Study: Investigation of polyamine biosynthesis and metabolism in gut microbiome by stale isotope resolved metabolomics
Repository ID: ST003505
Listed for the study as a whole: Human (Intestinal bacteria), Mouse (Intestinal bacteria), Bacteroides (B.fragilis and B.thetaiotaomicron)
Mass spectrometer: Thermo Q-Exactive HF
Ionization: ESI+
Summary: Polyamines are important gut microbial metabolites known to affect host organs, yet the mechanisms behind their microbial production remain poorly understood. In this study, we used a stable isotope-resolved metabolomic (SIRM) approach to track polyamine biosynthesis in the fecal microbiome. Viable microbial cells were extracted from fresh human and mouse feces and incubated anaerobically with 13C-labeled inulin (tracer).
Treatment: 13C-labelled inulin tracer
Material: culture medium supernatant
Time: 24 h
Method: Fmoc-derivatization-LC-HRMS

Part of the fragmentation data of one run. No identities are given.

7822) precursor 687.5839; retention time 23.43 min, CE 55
(457.5450 100)  (77.5075 93)  (641.0771 93)  (156.1756 91)  (131.7652 90)  (191.2956 90)  (90.3758 83)

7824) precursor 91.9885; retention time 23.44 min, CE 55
(84.6332 100)  (69.9552 95)  (54.7943 92)  (65.5223 88)  (60.4542 84)  (50.8575 81)

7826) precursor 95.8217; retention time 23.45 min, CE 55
(64.9599 100)  (52.8744 93)  (74.8129 90)  (50.3624 81)

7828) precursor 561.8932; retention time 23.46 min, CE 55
(345.1397 100)  (164.1900 82)  (114.8784 74)  (194.8041 72)  (93.0836 70)  (185.0536 70)

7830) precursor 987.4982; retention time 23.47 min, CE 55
(413.0772 100)  (311.3447 94)  (279.8679 93)  (87.8815 90)  (297.2644 90)  (177.8118 90)  (314.0504 86)

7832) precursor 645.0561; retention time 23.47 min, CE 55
(177.1617 100)  (516.9016 98)  (147.9942 76)  (301.9235 72)

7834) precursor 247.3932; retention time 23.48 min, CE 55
(58.5073 100)  (59.2729 91)  (115.4187 91)  (213.4815 90)  (87.4352 86)  (61.6523 75)  (54.5292 71)

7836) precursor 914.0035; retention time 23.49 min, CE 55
(483.9749 100)  (128.0305 89)  (83.0952 74)  (71.6408 71)

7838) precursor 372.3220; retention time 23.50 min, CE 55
(98.0305 100)  (252.7579 96)  (265.2241 94)  (94.0812 92)  (78.9312 80)

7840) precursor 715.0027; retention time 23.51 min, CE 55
(112.8804 100)  (65.2946 97)  (72.9324 94)  (422.8678 93)  (120.1770 92)  (79.8576 86)  (62.3040 83)  (58.2423 78)

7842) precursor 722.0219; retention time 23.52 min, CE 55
(151.6426 100)  (457.7026 94)  (89.8058 92)  (375.0487 92)  (169.3585 89)  (218.7577 88)  (59.5808 80)

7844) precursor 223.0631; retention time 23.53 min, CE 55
(146.6919 100)  (105.7767 91)  (99.8494 88)  (145.9832 87)  (110.3544 86)  (135.4586 85)  (97.9582 80)  (137.9949 78)  (55.3929 67)

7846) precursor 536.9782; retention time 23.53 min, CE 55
(215.3731 100)  (146.8001 95)  (154.6852 94)  (87.1843 89)  (120.0023 83)  (140.4128 83)

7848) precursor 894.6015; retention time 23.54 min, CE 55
(460.4832 100)  (817.6035 97)  (593.5399 89)  (236.9360 70)  (238.7585 69)  (75.0892 61)

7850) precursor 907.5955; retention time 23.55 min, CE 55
(137.7550 100)  (120.4752 99)  (93.6790 96)  (124.0730 94)  (130.0411 94)  (133.2954 92)  (209.1807 92)  (155.3586 92)  (126.5801 88)  (86.6785 84)  (83.4916 83)  (109.5842 81)  (88.1735 77)

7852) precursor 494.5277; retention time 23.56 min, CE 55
(169.9588 100)  (63.2653 95)  (75.3776 90)  (74.0148 90)  (61.9834 82)

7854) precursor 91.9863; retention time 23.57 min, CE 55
(83.6985 100)  (65.9143 92)  (85.6787 90)  (63.9689 85)

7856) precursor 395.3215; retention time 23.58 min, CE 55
(351.9080 100)  (87.7541 90)  (55.8477 89)  (56.4901 85)  (50.3424 85)  (54.1787 74)

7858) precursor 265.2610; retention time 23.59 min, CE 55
(81.8161 100)  (109.1016 92)  (106.5603 92)  (88.5225 91)  (83.4253 90)  (73.5536 90)  (79.7815 88)  (50.7333 80)  (66.7521 80)

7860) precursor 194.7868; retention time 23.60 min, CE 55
(91.7494 100)  (54.4006 81)  (129.6608 75)  (51.2475 70)

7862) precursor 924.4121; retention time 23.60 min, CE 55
(68.8813 100)  (277.7197 94)  (668.7336 93)  (727.9105 83)  (144.9078 83)

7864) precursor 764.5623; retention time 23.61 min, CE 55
(699.7228 100)  (240.9111 89)  (132.9707 86)  (85.0786 84)  (53.9564 82)

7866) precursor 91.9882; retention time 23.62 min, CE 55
(91.9870 100)  (89.6725 100)  (88.5699 98)

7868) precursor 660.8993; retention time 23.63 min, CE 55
(434.3550 100)  (104.6713 85)  (87.7003 83)  (63.0551 83)  (50.7992 77)

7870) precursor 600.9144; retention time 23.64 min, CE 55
(483.4137 100)  (92.1189 97)  (506.3564 97)  (380.6614 95)  (327.7491 94)  (306.9341 92)

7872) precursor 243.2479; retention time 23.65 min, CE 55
(95.6747 100)  (60.9911 100)  (101.4659 97)  (192.3618 93)  (50.6456 91)  (97.3850 89)  (116.4032 87)  (87.4437 87)  (172.6247 87)  (71.4042 86)  (123.0114 82)

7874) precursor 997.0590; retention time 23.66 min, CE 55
(607.0894 100)  (263.0354 84)  (199.1724 82)  (146.9678 80)  (99.0440 72)

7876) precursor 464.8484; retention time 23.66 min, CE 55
(96.4099 100)  (113.8115 84)  (53.7972 79)  (204.5780 78)  (60.9391 75)  (182.7616 73)  (56.4681 65)

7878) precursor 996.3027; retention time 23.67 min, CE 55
(825.5293 100)  (240.7633 92)  (657.9367 86)  (763.3352 84)  (176.1992 70)

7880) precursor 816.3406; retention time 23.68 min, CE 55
(737.9313 100)  (342.1230 91)  (200.1571 89)  (442.8853 89)  (151.1943 81)

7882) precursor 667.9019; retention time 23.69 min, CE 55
(462.3871 100)  (383.4194 93)  (576.9977 90)  (78.0991 82)  (442.0988 82)  (305.9844 82)  (176.9980 79)

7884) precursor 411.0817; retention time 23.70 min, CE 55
(120.4988 100)  (67.3985 89)  (91.7373 85)  (74.6977 84)  (74.7652 80)  (89.3815 79)  (54.0414 78)  (50.9344 75)  (78.0140 73)  (61.2681 71)  (50.3749 64)

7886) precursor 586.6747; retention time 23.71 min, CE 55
(281.2559 100)  (585.1149 94)  (500.5695 89)  (404.1537 86)  (251.2980 81)  (223.2728 81)  (460.9792 79)  (426.1440 77)  (58.0115 73)  (52.0299 69)

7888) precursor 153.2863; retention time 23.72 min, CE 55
(104.8730 100)  (150.1317 96)  (100.3623 96)  (71.2900 74)

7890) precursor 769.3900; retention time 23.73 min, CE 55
(220.1006 100)  (533.1266 85)  (246.9244 84)  (294.8830 75)  (350.8951 75)  (180.0085 74)  (71.0469 73)  (81.9041 67)  (78.9147 61)

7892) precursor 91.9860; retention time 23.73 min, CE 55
(90.0173 100)  (74.0811 77)  (88.3129 75)  (81.4706 72)  (53.3579 62)

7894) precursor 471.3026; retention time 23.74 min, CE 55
(93.3700 100)  (67.4765 92)  (132.2746 86)  (173.8932 84)  (107.1300 77)  (54.9773 76)  (52.2300 73)  (64.2766 72)

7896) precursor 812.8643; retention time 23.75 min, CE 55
(148.6080 100)  (541.0391 86)  (89.4430 85)  (90.4101 85)  (70.5507 77)  (61.5346 68)

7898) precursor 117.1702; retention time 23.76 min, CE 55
(98.0921 100)  (79.0300 97)  (56.9891 93)  (60.0161 89)  (88.8756 89)

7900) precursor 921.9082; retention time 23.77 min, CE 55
(169.1385 100)  (586.8181 97)  (623.2321 96)  (157.9303 85)  (101.9962 82)  (267.0606 81)  (328.9290 81)  (475.3524 81)  (340.4175 77)  (126.1675 73)

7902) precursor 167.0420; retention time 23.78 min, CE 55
(104.2124 100)  (109.9768 88)  (161.8797 83)  (58.6307 79)  (60.2658 77)  (50.9081 68)

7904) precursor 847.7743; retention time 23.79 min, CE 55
(800.4063 100)  (801.8812 92)  (95.0958 82)  (221.2182 79)  (272.8096 78)

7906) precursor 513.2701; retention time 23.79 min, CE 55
(102.7120 100)  (74.3258 89)  (246.0500 85)  (208.1659 85)  (87.4531 77)  (50.9024 73)

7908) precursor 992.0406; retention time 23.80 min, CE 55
(99.3500 100)  (692.8570 94)  (79.6564 90)  (108.6829 88)  (82.0599 83)  (536.7635 83)  (179.5466 80)  (104.6384 77)  (207.3964 74)  (101.3371 70)

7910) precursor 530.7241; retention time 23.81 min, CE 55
(520.4951 100)  (425.4118 95)  (171.8954 92)  (247.8767 92)  (406.0892 91)  (52.9208 87)

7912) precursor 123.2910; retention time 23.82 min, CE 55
(91.9826 100)

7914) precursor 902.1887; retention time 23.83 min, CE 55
(488.0685 100)  (654.0931 91)  (148.0435 85)  (252.0398 83)  (819.5566 82)  (678.2604 81)  (436.8311 75)  (120.0383 63)

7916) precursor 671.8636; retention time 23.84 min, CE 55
(146.2020 100)  (424.5439 98)  (281.6409 95)  (146.2129 84)  (194.2763 84)  (63.1523 77)  (57.1955 75)  (90.5465 72)  (67.9507 70)  (77.2421 69)  (61.6069 68)  (59.0640 65)

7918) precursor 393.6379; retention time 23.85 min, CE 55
(178.1170 100)  (231.9082 85)  (51.3064 81)  (53.3929 80)  (56.9816 75)  (58.1992 67)

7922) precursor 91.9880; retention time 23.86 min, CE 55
(79.8427 100)  (89.3409 83)

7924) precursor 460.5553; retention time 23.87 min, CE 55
(410.5948 100)  (365.0833 93)  (172.6876 92)  (147.0060 91)  (60.4011 79)

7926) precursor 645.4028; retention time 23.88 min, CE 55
(297.9221 100)  (112.4528 97)  (600.6630 97)  (148.7794 90)  (92.4397 86)  (61.3659 82)  (80.0125 79)

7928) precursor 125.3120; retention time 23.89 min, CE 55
(81.8530 100)  (110.1006 78)  (93.2568 76)  (104.6712 74)

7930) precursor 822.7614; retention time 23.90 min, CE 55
(755.2372 100)  (498.7937 92)  (737.6216 86)  (91.9851 83)  (102.0395 77)  (120.0334 70)  (140.1226 70)

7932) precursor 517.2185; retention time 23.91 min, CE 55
(195.7344 100)  (173.7637 92)  (218.6252 90)  (101.2648 88)  (56.2997 87)  (81.7713 75)  (51.8388 69)

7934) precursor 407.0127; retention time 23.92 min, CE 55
(284.1884 100)  (145.9372 91)  (113.9128 86)  (74.9960 80)  (89.0914 74)

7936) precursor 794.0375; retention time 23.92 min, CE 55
(616.3292 100)  (137.9006 98)  (128.5814 96)  (522.1299 92)  (100.7468 88)  (229.4330 84)  (65.2669 82)  (80.7286 80)  (64.6427 77)  (58.8806 75)  (56.7922 74)

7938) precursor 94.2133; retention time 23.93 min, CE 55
(50.9995 100)

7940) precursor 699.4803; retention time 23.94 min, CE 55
(400.6438 100)  (330.0320 90)  (659.4109 88)  (390.0458 86)  (194.3052 83)  (146.7555 76)  (104.5151 75)  (188.5042 74)  (54.3213 63)

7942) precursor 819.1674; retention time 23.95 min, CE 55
(62.7307 100)  (345.7880 94)  (174.1567 93)  (242.5221 86)  (399.0016 84)  (126.2305 83)

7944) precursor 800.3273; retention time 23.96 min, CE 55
(392.2735 100)  (526.6866 89)  (183.1975 82)  (56.9908 57)

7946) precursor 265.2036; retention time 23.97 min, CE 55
(119.6734 100)  (103.7365 94)  (103.1856 93)  (72.9639 93)  (64.6196 91)  (195.4443 91)  (127.3656 85)  (63.1989 82)  (70.0425 79)

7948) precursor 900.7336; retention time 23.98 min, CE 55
(608.3883 100)  (279.9130 96)  (418.9214 96)  (84.0036 85)  (135.1283 82)

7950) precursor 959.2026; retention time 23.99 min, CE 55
(266.8149 100)  (268.0583 99)  (263.2686 96)  (678.1635 94)  (284.7344 88)

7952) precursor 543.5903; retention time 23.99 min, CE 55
(159.9354 100)  (165.7766 96)

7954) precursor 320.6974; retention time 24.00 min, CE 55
(286.1066 100)  (283.9096 98)  (169.9621 89)  (253.1711 88)  (83.8818 81)

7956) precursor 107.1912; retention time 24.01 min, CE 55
(96.0276 100)  (83.4789 97)  (63.9216 82)  (60.9351 72)

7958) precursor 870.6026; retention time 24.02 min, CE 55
(96.8256 100)  (119.3804 99)  (68.5585 99)

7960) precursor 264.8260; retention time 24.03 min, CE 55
(99.8689 100)  (157.1170 99)  (77.9636 98)  (74.9927 97)

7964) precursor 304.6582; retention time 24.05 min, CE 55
(135.7902 100)  (146.4919 99)  (81.7398 90)  (99.7517 87)  (104.8684 81)

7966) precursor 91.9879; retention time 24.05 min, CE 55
(59.5157 100)

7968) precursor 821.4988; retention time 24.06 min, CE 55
(443.7592 100)  (430.9826 91)  (296.3082 85)  (624.2368 85)

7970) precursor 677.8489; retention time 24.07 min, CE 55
(412.8488 100)  (149.0941 94)  (105.5769 93)  (118.6846 93)  (351.0209 92)  (234.6896 84)  (85.7088 84)  (112.2202 78)

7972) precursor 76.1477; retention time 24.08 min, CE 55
(56.6243 100)  (69.3728 99)
